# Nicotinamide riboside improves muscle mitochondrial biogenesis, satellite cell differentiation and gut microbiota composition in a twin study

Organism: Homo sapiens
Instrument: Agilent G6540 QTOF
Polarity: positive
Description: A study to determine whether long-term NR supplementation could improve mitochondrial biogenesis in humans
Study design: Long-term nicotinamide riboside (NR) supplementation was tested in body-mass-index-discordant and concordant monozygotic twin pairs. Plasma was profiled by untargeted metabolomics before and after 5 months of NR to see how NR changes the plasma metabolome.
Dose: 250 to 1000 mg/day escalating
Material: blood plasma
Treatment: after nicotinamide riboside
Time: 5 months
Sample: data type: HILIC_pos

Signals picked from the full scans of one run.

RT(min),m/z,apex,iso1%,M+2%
0.71,730.540,1.2e5,40,-
0.71,388.255,9.2e4,17,3
0.71,344.229,7.4e4,15,2
0.71,432.281,6.2e4,19,4
0.71,706.539,3.7e4,39,10
0.71,476.307,3.5e4,19,5
0.71,195.123,3.4e4,9,-
0.71,300.203,3.1e4,15,-
0.71,1490.116,2.1e4,81,61
0.71,400.343,1.6e4,27,-
0.71,704.523,1.4e4,40,-
0.71,520.333,1.1e4,26,-
0.71,283.176,1.1e4,16,-
0.71,1488.102,1.1e4,91,-
0.71,239.150,1.1e4,17,-
0.71,398.327,9.5e3,21,-
0.71,720.557,8.7e3,40,-
0.71,327.202,8.1e3,-,-
0.71,123.055,6.8e3,-,-
0.71,256.176,5.5e3,14,-
0.71,371.228,4.8e3,-,-
0.71,212.149,4.3e3,17,-
0.72,370.296,4.3e4,23,-
0.72,185.129,3.2e4,13,-
0.72,358.296,2.9e4,21,-
0.72,750.543,2.6e4,42,-
0.72,372.312,1.6e4,23,-
0.72,151.097,1.1e4,-,-
0.72,678.508,9.1e3,46,13
0.72,776.565,8.1e3,52,-
0.72,392.281,5.6e3,32,-
0.72,1508.106,4.8e3,90,87
0.72,564.360,3.6e3,-,-
0.72,394.297,3.6e3,-,-
0.72,316.213,3.5e3,-,-
0.72,1535.129,2.8e3,-,-
0.73,585.271,2.0e4,39,10
0.73,368.280,1.8e4,23,-
0.73,724.528,1.5e4,43,-
0.73,749.533,7.7e3,-,-
